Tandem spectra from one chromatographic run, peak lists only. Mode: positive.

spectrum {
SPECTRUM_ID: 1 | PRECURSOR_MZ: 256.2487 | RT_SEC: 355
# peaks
1) add_peak(74.0251, 52)
2) add_peak(88.0432, 133)
3) add_peak(102.0610, 90)
4) add_peak(116.0791, 149)
5) add_peak(195.0894, 50)
6) add_peak(256.2483, 1000)
}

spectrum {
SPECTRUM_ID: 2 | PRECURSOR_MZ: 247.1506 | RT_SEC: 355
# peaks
1) add_peak(103.0233, 46)
2) add_peak(107.0310, 58)
3) add_peak(120.0539, 160)
4) add_peak(124.0592, 1000)
5) add_peak(148.0636, 131)
6) add_peak(154.0487, 185)
7) add_peak(165.0912, 74)
8) add_peak(181.0746, 48)
}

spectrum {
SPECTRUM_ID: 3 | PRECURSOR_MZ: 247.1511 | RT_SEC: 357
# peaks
1) add_peak(103.0213, 67)
2) add_peak(107.0320, 91)
3) add_peak(120.0520, 283)
4) add_peak(124.0592, 1000)
5) add_peak(125.0620, 91)
6) add_peak(148.0614, 192)
7) add_peak(153.0394, 49)
8) add_peak(154.0519, 93)
9) add_peak(165.0902, 100)
10) add_peak(172.0919, 70)
}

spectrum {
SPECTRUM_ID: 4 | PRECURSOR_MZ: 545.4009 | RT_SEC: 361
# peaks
1) add_peak(142.9139, 59)
2) add_peak(209.0609, 39)
3) add_peak(257.2538, 62)
4) add_peak(369.3248, 40)
5) add_peak(370.3278, 91)
6) add_peak(371.3383, 44)
7) add_peak(483.2274, 67)
8) add_peak(545.3981, 1000)
}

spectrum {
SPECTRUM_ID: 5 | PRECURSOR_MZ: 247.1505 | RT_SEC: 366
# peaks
1) add_peak(83.0272, 74)
2) add_peak(98.0283, 67)
3) add_peak(107.0302, 112)
4) add_peak(120.0531, 107)
5) add_peak(124.0600, 1000)
6) add_peak(125.0671, 47)
7) add_peak(148.0630, 141)
8) add_peak(154.0511, 63)
9) add_peak(165.0930, 49)
}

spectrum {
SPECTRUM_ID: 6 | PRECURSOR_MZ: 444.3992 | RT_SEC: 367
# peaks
1) add_peak(311.2832, 1000)
2) add_peak(312.2863, 260)
3) add_peak(325.2997, 142)
4) add_peak(444.3988, 71)
}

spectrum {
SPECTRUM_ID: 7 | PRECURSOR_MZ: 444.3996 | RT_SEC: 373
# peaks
1) add_peak(311.2830, 1000)
2) add_peak(312.2865, 284)
3) add_peak(313.2891, 74)
4) add_peak(444.4002, 137)
}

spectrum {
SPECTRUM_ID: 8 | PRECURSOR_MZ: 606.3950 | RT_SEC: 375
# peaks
1) add_peak(200.9305, 53)
2) add_peak(603.3279, 56)
3) add_peak(603.4485, 175)
4) add_peak(604.4395, 98)
5) add_peak(606.3928, 1000)
}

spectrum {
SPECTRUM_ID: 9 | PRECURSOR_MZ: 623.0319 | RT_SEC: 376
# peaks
1) add_peak(331.9430, 144)
2) add_peak(393.9631, 229)
3) add_peak(413.9698, 147)
4) add_peak(415.9666, 136)
5) add_peak(455.9824, 205)
6) add_peak(475.9907, 231)
7) add_peak(477.9850, 367)
8) add_peak(540.0046, 1000)
9) add_peak(558.0159, 323)
10) add_peak(623.0316, 857)
}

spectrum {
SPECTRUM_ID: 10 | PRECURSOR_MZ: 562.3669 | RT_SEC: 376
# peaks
1) add_peak(137.0670, 34)
2) add_peak(194.9792, 43)
3) add_peak(282.2675, 34)
4) add_peak(559.1265, 95)
5) add_peak(559.4164, 198)
6) add_peak(559.5114, 93)
7) add_peak(560.1299, 104)
8) add_peak(560.5281, 39)
9) add_peak(562.3665, 1000)
}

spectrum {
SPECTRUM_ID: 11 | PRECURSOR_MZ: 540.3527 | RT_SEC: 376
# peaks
1) add_peak(109.0717, 47)
2) add_peak(256.2498, 150)
3) add_peak(282.2649, 85)
4) add_peak(283.2493, 94)
5) add_peak(284.2853, 61)
6) add_peak(311.2828, 130)
7) add_peak(369.3272, 44)
8) add_peak(497.2781, 48)
9) add_peak(537.3075, 45)
10) add_peak(540.3530, 1000)
}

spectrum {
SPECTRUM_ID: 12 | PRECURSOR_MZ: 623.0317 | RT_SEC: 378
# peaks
1) add_peak(331.9444, 136)
2) add_peak(393.9637, 233)
3) add_peak(413.9693, 174)
4) add_peak(415.9669, 169)
5) add_peak(455.9820, 227)
6) add_peak(475.9894, 260)
7) add_peak(477.9844, 391)
8) add_peak(540.0038, 1000)
9) add_peak(558.0145, 306)
10) add_peak(623.0317, 847)
}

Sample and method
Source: Propionibacterium sp.
Instrument: impact HD
Study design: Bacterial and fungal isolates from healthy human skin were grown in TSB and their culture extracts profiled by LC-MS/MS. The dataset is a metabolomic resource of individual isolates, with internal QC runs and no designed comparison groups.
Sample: medium: TSB; extract: SPE HLB, 100% MeOH elution; material: culture extract of skin isolate; setting: human skin isolate
Project: Human Skin Microbiome Isolates
MassIVE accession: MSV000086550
